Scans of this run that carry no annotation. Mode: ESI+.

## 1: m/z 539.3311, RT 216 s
80.0535;9,
87.0420;17,
89.0582;99,
90.0630;3,
102.0655;21,
103.0383;3,
107.0695;4,
111.0711;4,
117.0881;3,
124.0794;9,
131.0682;6,
133.0844;100,
134.0881;6,
155.0967;28,
163.0438;3,
164.1060;4,
175.0935;4,
177.1107;66,
178.1127;4,
199.1219;23,
219.1185;4,
221.1373;36,
243.1496;11,
265.1617;8,
309.1868;3,
353.2200;3,
531.8237;3,
534.2900;5

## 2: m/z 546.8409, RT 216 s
87.0419;9,
89.0580;72,
90.0618;5,
102.0665;9,
103.0364;6,
117.0892;5,
124.0774;7,
131.0695;9,
133.0834;100,
134.0883;5,
144.0765;11,
155.0993;14,
166.0896;7,
175.0951;9,
177.1098;48,
178.1143;5,
188.1025;6,
199.1233;16,
210.1167;5,
221.1370;23,
232.1269;10,
243.1496;18,
254.1398;7,
265.1616;16,
353.2149;8,
538.3261;9,
545.2872;14,
546.8453;14

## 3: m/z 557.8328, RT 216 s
80.0531;7,
87.0420;9,
89.0579;92,
103.0376;8,
124.0811;6,
131.0699;7,
133.0846;100,
134.0876;6,
155.0961;8,
166.0896;6,
168.1035;6,
177.1108;49,
188.1014;8,
199.1244;6,
210.1161;14,
221.1366;23,
243.1497;8,
254.1405;12,
309.1914;8,
538.3256;9,
546.8454;20,
547.3491;14,
547.8500;9,
549.3201;33,
549.8203;22,
555.3569;11,
555.8622;10,
557.8348;42

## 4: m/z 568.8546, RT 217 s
80.0527;11,
87.0415;17,
89.0583;90,
102.0668;7,
124.0785;11,
131.0694;10,
133.0839;100,
144.0752;11,
146.0920;16,
166.0868;13,
177.1103;64,
178.1171;5,
188.0999;6,
199.1231;11,
210.1144;7,
221.1376;39,
232.1257;8,
243.1478;16,
252.1608;5,
254.1408;9,
265.1594;6,
287.1767;5,
371.2374;5,
546.8486;5,
560.3391;5,
560.8386;5,
567.3006;43,
568.8550;16

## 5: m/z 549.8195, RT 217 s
80.0534;7,
87.0425;16,
89.0581;100,
90.0603;4,
102.0667;6,
103.0396;6,
124.0786;9,
131.0680;14,
133.0838;93,
134.0887;11,
144.0755;6,
155.0989;6,
166.0880;21,
177.1107;57,
178.1159;4,
188.1041;11,
199.1218;11,
210.1125;18,
219.1218;6,
221.1392;29,
232.1302;9,
243.1472;14,
254.1369;4,
265.1651;11,
282.1920;4,
298.1709;5,
547.3442;4,
549.8278;4

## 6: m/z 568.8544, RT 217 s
87.0428;8,
89.0578;84,
124.0801;7,
131.0695;6,
133.0846;100,
134.0881;9,
144.0762;7,
155.0986;6,
166.0875;13,
175.0957;9,
177.1098;56,
188.0997;14,
199.1227;14,
210.1154;9,
221.1364;31,
230.1516;8,
232.1292;14,
243.1520;23,
254.1428;12,
265.1651;14,
276.1548;7,
295.6907;6,
309.1887;9,
353.2190;8,
560.3447;10,
560.8458;6,
567.2992;33,
568.8542;19

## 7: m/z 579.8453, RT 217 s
87.0422;17,
89.0577;100,
102.0652;11,
131.0683;15,
133.0845;96,
134.0879;7,
144.0739;9,
175.0936;7,
177.1095;55,
193.0466;17,
199.1246;8,
221.1388;22,
232.1301;18,
237.0721;7,
243.1494;7,
254.1404;17,
276.1573;7,
309.1931;7,
560.3441;7,
560.8396;7,
568.8565;38,
569.3530;36,
569.8561;13,
571.3348;62,
571.8389;36,
577.3670;30,
577.8673;22,
579.8453;83

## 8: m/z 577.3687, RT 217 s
87.0426;9,
89.0582;97,
103.0385;7,
124.0782;7,
133.0841;100,
144.0774;14,
166.0889;17,
177.1096;66,
188.1009;22,
193.0439;8,
221.1366;26,
232.1286;19,
252.1660;8,
254.1395;17,
265.1627;10,
276.1581;9,
560.3394;17,
560.8422;9,
568.8543;67,
569.3576;39,
569.8553;8,
571.3336;56,
571.8342;23,
572.3434;9,
575.2637;7,
575.3164;10,
575.8080;7,
577.3679;40

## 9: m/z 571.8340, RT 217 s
80.0526;7,
87.0442;8,
89.0583;77,
102.0657;10,
131.0685;8,
133.0840;100,
134.0863;9,
144.0743;11,
155.0983;8,
166.0904;18,
175.0940;7,
177.1114;54,
188.1027;12,
199.1247;15,
210.1170;12,
219.1179;6,
221.1367;28,
232.1293;14,
243.1506;13,
276.1524;11,
309.1908;5,
560.3431;9,
560.8395;6,
568.8558;11,
569.3223;5,
569.3540;7,
569.8698;5,
571.8356;6

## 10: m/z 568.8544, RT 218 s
87.0434;11,
89.0585;84,
103.0371;6,
124.0789;8,
131.0698;7,
133.0842;100,
134.0864;11,
155.0971;12,
166.0893;7,
175.0950;10,
177.1102;48,
178.1131;6,
188.1026;10,
199.1225;15,
210.1155;12,
221.1373;30,
230.1527;5,
232.1273;13,
243.1514;20,
254.1411;8,
265.1637;6,
276.1537;7,
287.1744;8,
309.1877;7,
560.3441;8,
560.8430;6,
567.2977;20,
568.8553;10

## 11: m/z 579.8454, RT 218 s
80.0546;13,
87.0424;16,
89.0579;99,
90.0622;10,
117.0893;10,
133.0848;100,
134.0879;10,
144.0754;16,
155.0984;20,
166.0876;13,
177.1104;73,
178.1128;10,
188.1039;12,
193.0465;16,
199.1247;19,
210.1156;16,
221.1366;39,
232.1270;14,
237.0752;24,
254.1415;15,
265.1649;17,
568.8528;45,
569.3534;26,
571.3344;44,
571.8329;29,
577.3677;33,
577.8742;18,
579.8500;67

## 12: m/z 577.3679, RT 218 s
80.0518;7,
87.0423;17,
89.0582;78,
103.0381;15,
124.0784;7,
131.0683;8,
133.0843;100,
144.0743;9,
166.0876;10,
175.0932;10,
177.1097;44,
188.1016;10,
199.1243;10,
210.1140;16,
221.1364;28,
232.1268;15,
237.0728;7,
254.1444;9,
265.1618;13,
560.3391;10,
560.8472;9,
568.8542;46,
569.3574;29,
569.8557;13,
571.3354;37,
571.8287;11,
572.3434;8,
577.3666;40

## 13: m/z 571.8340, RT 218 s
87.0431;12,
89.0582;100,
102.0656;6,
103.0360;5,
117.0896;8,
124.0796;8,
131.0703;9,
133.0842;87,
144.0763;9,
155.0979;12,
166.0858;8,
177.1097;51,
178.1177;6,
188.1020;15,
199.1245;9,
210.1144;8,
221.1385;21,
222.1413;10,
232.1270;11,
239.1437;6,
243.1537;7,
254.1408;12,
265.1638;9,
276.1537;8,
295.6928;5,
327.2025;6,
568.8536;11,
569.3411;7

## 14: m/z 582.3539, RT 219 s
80.0540;6,
87.0416;9,
89.0581;87,
90.0602;6,
102.0664;9,
124.0789;12,
131.0696;8,
133.0844;100,
134.0886;6,
146.0932;6,
155.0973;21,
175.0929;6,
177.1103;79,
178.1140;10,
199.1239;34,
210.1149;9,
221.1373;38,
232.1284;7,
243.1501;19,
254.1393;6,
265.1637;13,
571.3322;16,
571.8355;10,
572.3306;6,
579.3163;7,
579.8457;26,
580.3445;24,
580.8463;8

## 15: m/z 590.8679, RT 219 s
80.0530;5,
87.0420;15,
89.0581;82,
90.0614;7,
103.0375;6,
117.0889;5,
124.0795;12,
133.0845;100,
134.0868;7,
155.0978;6,
166.0900;9,
175.0920;7,
177.1104;42,
188.1027;8,
199.1241;13,
210.1148;10,
219.1251;6,
221.1386;27,
232.1307;11,
243.1505;10,
254.1374;8,
265.1640;10,
276.1581;6,
309.1888;9,
582.3485;7,
582.8428;6,
589.3136;33,
590.8704;22

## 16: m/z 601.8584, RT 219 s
80.0519;8,
87.0437;11,
89.0577;75,
124.0812;6,
131.0660;7,
133.0840;98,
134.0867;8,
144.0746;25,
155.0976;7,
166.0882;15,
177.1096;53,
178.1149;8,
188.1039;8,
199.1242;7,
210.1165;8,
221.1380;28,
254.1419;19,
295.6913;7,
582.8516;6,
590.8652;28,
591.3722;35,
591.8756;11,
593.3452;47,
593.8475;23,
594.3527;13,
599.3845;14,
599.8870;24,
601.8590;100

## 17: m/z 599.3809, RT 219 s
80.0537;7,
87.0434;11,
89.0577;74,
102.0672;7,
133.0847;100,
144.0751;12,
166.0877;15,
177.1100;66,
178.1167;12,
188.1015;11,
210.1176;8,
221.1360;25,
229.1546;7,
232.1269;16,
254.1407;10,
276.1540;8,
298.1723;7,
317.7031;8,
397.2491;7,
590.8721;53,
591.3696;38,
591.8709;7,
593.3481;58,
593.8422;7,
594.3495;10,
596.3260;12,
597.8242;9,
599.3818;52

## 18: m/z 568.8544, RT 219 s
80.0524;11,
87.0429;16,
89.0581;70,
102.0676;8,
103.0370;16,
124.0801;5,
131.0692;13,
133.0845;100,
155.0956;10,
175.0956;9,
177.1107;41,
178.1178;5,
188.1018;8,
190.1197;6,
199.1251;24,
205.1208;5,
210.1113;9,
219.1148;5,
221.1367;21,
232.1245;5,
243.1507;18,
254.1416;13,
265.1639;19,
296.1919;5,
309.1930;8,
560.8468;7,
567.3013;15,
568.8544;11

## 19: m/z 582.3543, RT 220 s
80.0543;5,
87.0428;12,
89.0582;81,
102.0663;10,
103.0373;5,
117.0883;7,
124.0790;9,
131.0690;7,
133.0849;100,
134.0875;7,
146.0921;6,
155.0969;25,
168.1049;5,
177.1108;62,
199.1249;35,
210.1179;6,
221.1367;37,
243.1492;16,
263.1480;5,
265.1647;17,
287.1737;5,
309.1895;6,
327.2012;5,
353.2189;6,
571.3337;6,
571.8272;5,
579.8438;9,
580.3517;5

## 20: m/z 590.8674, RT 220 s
80.0531;7,
87.0419;20,
89.0579;82,
103.0369;5,
117.0882;7,
124.0786;10,
131.0672;5,
133.0843;100,
134.0873;5,
144.0757;6,
166.0911;10,
175.0928;8,
177.1110;47,
199.1236;13,
210.1146;12,
221.1369;20,
232.1283;12,
243.1493;20,
252.1658;7,
254.1411;9,
265.1668;15,
287.1775;5,
353.2178;5,
397.2469;6,
582.3530;7,
582.8538;8,
589.3134;21,
590.8716;14

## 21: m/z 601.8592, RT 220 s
80.0541;9,
87.0429;10,
89.0585;100,
102.0650;9,
124.0782;8,
131.0683;11,
133.0844;90,
144.0756;18,
155.1022;7,
166.0895;7,
177.1106;56,
188.1017;16,
199.1265;8,
221.1366;26,
254.1455;8,
276.1531;13,
298.1707;9,
309.1923;7,
353.2127;6,
590.8730;28,
591.3713;13,
591.8782;10,
593.3472;27,
593.8494;24,
594.3456;7,
599.3840;39,
599.8915;12,
601.8597;70

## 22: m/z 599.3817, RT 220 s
80.0547;7,
81.0331;9,
89.0586;74,
103.0362;11,
131.0681;9,
133.0840;100,
144.0753;11,
155.0967;8,
166.0891;15,
177.1122;59,
188.1022;9,
195.0918;9,
210.1158;7,
221.1358;12,
232.1248;7,
243.1488;13,
254.1402;8,
265.1627;11,
276.1486;7,
353.2150;9,
397.2427;9,
590.8671;46,
591.3730;26,
592.3799;7,
593.3419;27,
593.8575;10,
597.3265;7,
599.3835;37

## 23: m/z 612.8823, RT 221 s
87.0425;23,
89.0586;89,
131.0686;9,
133.0839;100,
134.0853;8,
166.0890;17,
177.1107;68,
178.1159;8,
188.1033;14,
199.1223;10,
210.1150;18,
221.1353;42,
232.1285;16,
243.1494;13,
254.1437;15,
265.1628;14,
276.1521;8,
295.6891;9,
309.1905;9,
317.7041;9,
430.3271;15,
592.3851;91,
593.3861;38,
594.3892;10,
604.3644;13,
609.8585;10,
611.3259;29,
612.8806;35

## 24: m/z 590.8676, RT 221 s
80.0541;9,
87.0414;13,
89.0574;77,
102.0665;8,
103.0372;12,
117.0885;4,
124.0796;13,
131.0675;7,
133.0840;100,
134.0863;6,
155.0995;11,
166.0890;11,
175.0941;9,
177.1096;50,
188.0993;7,
199.1237;17,
210.1136;8,
221.1354;17,
235.1137;5,
243.1494;13,
265.1662;9,
283.1711;4,
298.1711;4,
307.1862;4,
353.2260;5,
582.3600;8,
589.3141;11,
590.8685;13

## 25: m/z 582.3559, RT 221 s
79.0517;5,
87.0420;18,
89.0583;77,
90.0601;5,
102.0650;14,
117.0889;14,
124.0790;12,
131.0664;7,
133.0845;100,
134.0871;8,
146.0965;6,
147.0666;4,
155.0974;22,
164.1034;6,
177.1108;50,
199.1237;17,
221.1369;30,
222.1414;9,
243.1480;20,
265.1595;10,
287.1763;4,
353.2126;4,
571.3331;6,
579.3402;4,
579.4037;18,
579.8096;4,
580.4219;7,
582.3574;5

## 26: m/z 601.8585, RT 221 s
80.0534;6,
87.0419;11,
89.0582;76,
102.0660;11,
103.0382;12,
117.0889;6,
124.0804;22,
133.0843;100,
134.0899;7,
144.0748;7,
146.0934;8,
155.0997;10,
166.0865;6,
177.1110;52,
178.1134;7,
199.1253;13,
221.1387;28,
243.1492;13,
254.1430;6,
265.1618;16,
298.1689;7,
590.8664;12,
591.3668;11,
593.3440;13,
593.8483;8,
599.3804;10,
599.8826;10,
601.8608;21

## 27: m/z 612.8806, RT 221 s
87.0426;12,
89.0579;79,
117.0903;7,
124.0779;6,
131.0686;6,
133.0839;100,
144.0757;11,
166.0894;7,
177.1107;66,
178.1165;8,
188.1020;11,
199.1213;11,
210.1128;9,
221.1383;30,
230.1531;7,
232.1290;9,
243.1506;12,
254.1389;14,
265.1620;19,
276.1542;7,
295.6918;11,
309.1912;7,
430.3277;16,
592.3843;90,
593.3884;41,
609.3441;9,
611.3227;23,
612.8835;31

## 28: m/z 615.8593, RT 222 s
80.0539;8,
87.0422;11,
89.0583;100,
124.0793;12,
131.0710;6,
133.0854;85,
134.0877;6,
144.0754;8,
146.0926;7,
155.0964;7,
166.0881;18,
175.0945;6,
177.1099;49,
178.1104;8,
199.1217;12,
210.1160;19,
219.1236;6,
221.1365;29,
232.1271;13,
243.1484;7,
254.1416;9,
265.1614;6,
287.1767;7,
298.1688;6,
311.9485;7,
612.8770;17,
613.3641;7,
615.8626;13

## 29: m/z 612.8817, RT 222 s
87.0419;8,
89.0583;63,
103.0358;7,
124.0806;8,
133.0843;74,
134.0890;7,
146.0929;6,
155.0977;9,
166.0888;6,
177.1106;30,
178.1109;7,
188.1026;7,
199.1254;13,
221.1385;17,
232.1280;7,
243.1509;13,
265.1635;10,
283.1717;7,
309.1902;5,
353.2169;7,
430.3325;17,
592.3853;100,
593.3854;50,
594.3870;9,
604.3688;6,
604.8715;6,
611.3266;13,
612.8832;14

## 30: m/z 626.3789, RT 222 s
87.0420;8,
89.0582;47,
90.0586;4,
102.0657;7,
124.0799;4,
133.0837;46,
144.0749;8,
155.0959;10,
166.0892;5,
177.1106;26,
178.1145;5,
199.1233;7,
221.1366;13,
243.1509;11,
245.9352;6,
265.1625;7,
276.1548;5,
290.9231;4,
541.0080;7,
615.3557;8,
615.8636;7,
622.0293;7,
623.0333;100,
623.3439;4,
623.8703;25,
624.0348;34,
624.3755;24,
624.8746;8

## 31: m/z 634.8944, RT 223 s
80.0537;7,
87.0419;17,
89.0584;91,
102.0650;18,
124.0786;7,
131.0831;11,
133.0847;100,
134.0887;13,
146.0901;7,
155.0986;6,
166.0866;6,
175.0943;7,
177.1108;46,
188.0997;8,
199.1222;10,
210.1192;7,
221.1381;26,
232.1268;7,
243.1457;11,
254.1397;6,
265.1658;13,
276.1467;6,
295.6917;7,
309.1900;6,
626.3792;6,
631.8665;8,
633.3436;27,
634.8892;27

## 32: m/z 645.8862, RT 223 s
81.0309;8,
87.0439;7,
89.0588;87,
102.0662;9,
124.0787;8,
131.0694;14,
133.0842;86,
134.0896;7,
144.0759;19,
166.0884;11,
177.0899;7,
177.1100;35,
178.1147;9,
188.1022;11,
210.1209;7,
221.1394;18,
276.1536;6,
298.1655;10,
612.8817;7,
626.3779;13,
634.8942;45,
635.3914;16,
635.8931;10,
637.3757;34,
637.8741;21,
643.4091;69,
643.9064;47,
645.8875;100

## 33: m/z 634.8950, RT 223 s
87.0425;15,
89.0584;76,
90.0623;8,
102.0674;7,
117.0893;6,
131.0699;7,
133.0850;100,
144.0730;7,
155.0972;7,
175.0956;7,
177.1105;48,
188.1022;15,
199.1203;9,
210.1130;8,
221.1374;38,
230.1504;7,
232.1285;7,
243.1511;17,
254.1452;9,
265.1619;10,
274.1817;6,
295.6897;11,
309.1909;9,
371.2256;6,
626.3787;8,
631.3628;7,
633.3446;23,
634.8988;34

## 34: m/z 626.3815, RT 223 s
87.0428;5,
89.0580;45,
102.0656;5,
103.0408;4,
117.0887;7,
124.0788;7,
131.0688;6,
133.0844;53,
134.0889;7,
155.0983;9,
177.1104;37,
199.1249;11,
221.1367;25,
243.1519;11,
245.9352;5,
265.1653;8,
267.9412;4,
289.9395;5,
455.9858;4,
456.9905;4,
478.9922;4,
541.0081;9,
615.3582;4,
622.0258;7,
623.0316;100,
623.8707;9,
624.0366;31,
624.3757;7

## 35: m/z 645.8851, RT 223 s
80.0531;6,
87.0426;12,
89.0586;61,
90.0629;6,
117.0919;7,
124.0817;8,
131.0692;8,
133.0848;100,
144.0751;13,
155.0961;8,
166.0872;9,
177.1106;38,
188.1005;11,
210.1147;6,
221.1399;19,
265.1591;9,
298.1716;6,
626.3860;7,
626.8878;7,
634.8923;27,
635.3998;15,
635.9104;8,
637.3734;20,
637.8770;19,
643.4086;40,
643.9099;30,
644.0178;7,
645.8864;78

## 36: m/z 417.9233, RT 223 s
80.0532;18,
87.0423;14,
89.0581;69,
102.0649;33,
117.0906;7,
121.0959;5,
124.0787;27,
131.0691;5,
133.0840;100,
144.0786;6,
146.0936;14,
155.0973;31,
161.1304;4,
168.1054;6,
175.0935;5,
177.1102;57,
178.1163;5,
188.0976;7,
199.1213;14,
219.0865;5,
220.0903;5,
221.1349;22,
234.1122;7,
265.1599;6,
273.2278;6,
294.1327;30,
295.1396;7,
416.3493;43

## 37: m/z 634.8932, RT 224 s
81.0314;7,
87.0428;17,
89.0583;100,
103.0390;8,
124.0805;7,
131.0696;8,
133.0841;86,
134.0883;11,
144.0778;13,
175.0958;9,
177.1105;59,
188.1004;14,
199.1231;19,
210.1170;11,
221.1349;32,
232.1265;7,
243.1507;10,
252.1617;8,
254.1420;15,
265.1609;13,
276.1536;8,
287.1743;6,
295.6927;7,
353.2195;10,
626.3769;8,
632.3880;6,
633.3440;19,
634.8910;13

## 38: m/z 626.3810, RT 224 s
80.0539;4,
87.0424;4,
89.0579;25,
102.0666;4,
124.0801;4,
133.0844;35,
155.0958;4,
168.1046;3,
175.0944;4,
177.1111;20,
199.1205;4,
221.1366;14,
229.9220;3,
243.1517;6,
245.9322;3,
265.1627;3,
269.9414;3,
287.9488;4,
289.9445;5,
394.9712;4,
478.9934;4,
541.0110;6,
622.0318;4,
623.0324;100,
623.8593;3,
624.0346;27,
624.3790;4,
624.8739;3

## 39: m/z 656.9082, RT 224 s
79.0538;5,
87.0427;6,
89.0574;100,
133.0844;89,
134.0865;8,
135.0755;5,
165.0866;5,
166.0894;6,
175.0927;13,
177.1119;36,
199.1248;7,
221.1385;18,
232.1286;11,
243.1482;8,
245.1510;7,
254.1411;12,
265.1627;7,
276.1553;10,
287.1758;5,
295.6881;5,
309.1925;5,
413.3255;6,
479.2446;6,
648.3930;6,
653.3727;6,
653.8753;12,
655.3557;19,
656.9113;24

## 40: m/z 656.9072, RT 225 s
80.0527;6,
87.0424;13,
89.0582;73,
102.0661;7,
117.0893;8,
124.0789;7,
131.0680;9,
133.0840;100,
134.0878;6,
144.0745;7,
166.0876;6,
177.1108;54,
178.1169;6,
188.1016;10,
199.1236;13,
219.1193;6,
221.1362;22,
232.1296;8,
243.1500;6,
252.1644;6,
254.1434;7,
265.1598;6,
295.6880;17,
317.7006;5,
648.4014;5,
653.3726;9,
655.3544;27,
656.9100;32

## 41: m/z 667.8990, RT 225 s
83.0487;7,
87.0435;11,
89.0579;95,
133.0840;100,
144.0742;8,
146.0918;7,
163.0370;7,
166.0888;10,
167.1065;7,
168.1026;6,
177.1101;55,
188.1035;14,
193.0473;14,
210.1167;7,
221.1371;34,
243.1481;15,
252.1695;7,
265.1631;9,
309.1894;13,
648.4017;12,
656.9103;31,
657.4072;23,
657.9146;18,
659.3878;29,
659.8885;17,
665.4244;86,
665.9225;41,
667.8988;95

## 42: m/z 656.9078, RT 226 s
81.0319;13,
81.0689;6,
87.0416;11,
89.0582;100,
102.0678;10,
103.0359;14,
107.0701;7,
131.0808;8,
133.0847;62,
134.0878;20,
144.0746;6,
157.0822;6,
175.0943;12,
177.1104;78,
178.1040;6,
191.0948;8,
199.1262;8,
221.1355;33,
243.1460;12,
253.1572;6,
265.1619;16,
276.1607;9,
441.2646;8,
613.3802;6,
648.8884;8,
653.3167;9,
655.3506;24,
656.9069;26

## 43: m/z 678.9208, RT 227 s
89.0582;58,
95.0834;8,
103.0401;5,
115.0730;6,
122.0622;6,
124.0804;5,
131.0678;6,
131.0855;5,
133.0849;100,
144.0760;7,
155.0991;8,
163.0373;33,
166.0877;12,
175.0969;6,
177.1111;40,
199.1227;9,
201.1156;5,
221.1372;9,
232.1288;8,
265.1581;15,
276.1524;8,
295.6874;15,
327.1967;6,
675.3917;11,
675.8851;6,
676.8209;5,
677.3706;18,
678.9221;27

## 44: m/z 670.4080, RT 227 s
80.0529;19,
87.0406;11,
89.0586;77,
90.0625;7,
107.0843;7,
124.0798;12,
133.0851;100,
134.0900;6,
148.0813;6,
155.0981;9,
159.0793;7,
167.1067;6,
169.1030;9,
175.0935;8,
177.1109;50,
190.1206;6,
199.1236;22,
221.1357;43,
243.1579;18,
265.1648;10,
309.1918;10,
367.2212;6,
659.3668;7,
663.8887;6,
667.3751;8,
667.8967;24,
668.3950;22,
668.8968;11

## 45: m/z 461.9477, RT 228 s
80.0538;27,
87.0435;16,
89.0585;79,
90.0608;6,
102.0667;27,
111.0714;5,
117.0902;5,
124.0798;30,
131.0677;5,
133.0844;100,
134.0859;9,
144.0742;6,
146.0915;23,
155.0976;33,
164.1069;4,
166.0854;11,
168.1049;9,
175.0915;8,
177.1104;62,
178.1130;5,
190.1214;5,
196.0849;5,
199.1234;6,
210.1129;7,
221.1357;21,
232.1257;4,
254.1417;4,
320.1874;4

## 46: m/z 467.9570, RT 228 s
80.0535;15,
87.0412;18,
89.0583;100,
102.0652;27,
124.0780;11,
125.0956;5,
133.0843;92,
134.0909;6,
144.0774;6,
146.0925;14,
155.0980;23,
157.0887;4,
166.0892;6,
168.1005;6,
177.1100;43,
186.1143;6,
188.1016;10,
190.1168;8,
199.1241;15,
210.1096;6,
215.1263;86,
221.1381;22,
222.1439;5,
243.1496;9,
276.1544;5,
303.1802;5,
435.2585;25,
453.2684;22

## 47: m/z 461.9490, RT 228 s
80.0529;26,
87.0423;15,
89.0582;98,
90.0609;7,
100.0743;8,
102.0661;23,
111.0710;5,
119.0864;6,
120.0830;4,
124.0783;33,
131.0687;6,
133.0839;100,
134.0871;9,
142.0891;9,
144.0742;11,
146.0872;14,
155.0975;27,
168.1056;13,
175.0932;5,
177.1112;51,
178.1132;7,
190.1143;4,
192.0940;5,
199.1242;19,
221.1377;23,
243.1450;9,
283.1709;6,
459.2575;5

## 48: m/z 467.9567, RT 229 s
80.0534;11,
87.0443;8,
89.0582;79,
90.0608;7,
102.0661;26,
110.0723;5,
124.0783;21,
133.0843;91,
144.0756;14,
146.0921;7,
155.0971;16,
166.0869;16,
168.1072;5,
177.1105;44,
188.1010;14,
199.1263;10,
210.1162;8,
215.1263;100,
219.1181;6,
221.1375;11,
232.1278;7,
243.1497;11,
254.1459;5,
259.1500;14,
303.1765;7,
345.1454;7,
435.2532;14,
453.2666;21

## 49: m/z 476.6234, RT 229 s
80.0533;17,
87.0417;10,
89.0585;59,
90.0615;7,
102.0664;28,
103.0379;4,
111.0704;4,
117.0887;4,
124.0783;24,
131.0655;4,
133.0843;100,
134.0864;6,
144.0733;7,
146.0913;15,
155.0979;25,
166.0895;9,
168.1064;7,
177.1111;47,
178.1133;4,
199.1237;16,
206.0814;5,
207.0517;3,
211.1173;3,
221.1371;17,
222.1418;3,
243.1589;3,
254.1416;6,
265.1629;6

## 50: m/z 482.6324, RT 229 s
80.0532;11,
87.0433;17,
89.0586;100,
90.0631;4,
102.0672;21,
115.0721;4,
124.0782;26,
131.0711;6,
133.0846;76,
134.0894;7,
144.0731;6,
146.0926;8,
155.0974;25,
166.0891;12,
175.0875;5,
177.1103;64,
178.1122;5,
182.1176;5,
188.1009;11,
199.1255;9,
200.1242;5,
210.1133;12,
215.1254;12,
221.1395;25,
232.1317;8,
243.1521;9,
309.1964;4,
349.1864;4

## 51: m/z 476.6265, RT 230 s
80.0525;30,
87.0415;11,
89.0578;100,
102.0671;38,
103.0434;5,
107.0688;3,
124.0810;23,
131.0663;3,
133.0843;88,
134.0898;6,
144.0753;5,
146.0921;19,
155.0975;42,
162.0923;3,
164.1034;8,
168.1056;3,
173.0806;4,
175.0816;5,
176.1005;3,
177.0530;3,
177.1103;53,
187.0927;3,
188.1036;6,
199.1236;12,
221.1357;23,
232.1265;3,
371.2084;4,
432.8026;3

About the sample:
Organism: Homo sapiens
MS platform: maXis impact HD
Preparation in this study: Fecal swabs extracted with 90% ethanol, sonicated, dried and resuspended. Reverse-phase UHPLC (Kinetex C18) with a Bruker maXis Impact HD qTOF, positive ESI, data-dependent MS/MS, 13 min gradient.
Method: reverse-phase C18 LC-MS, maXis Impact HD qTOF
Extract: 90% ethanol-water
Material: stool (fecal swab)
Study: American Gut Phase 1 - Metabolomics
MassIVE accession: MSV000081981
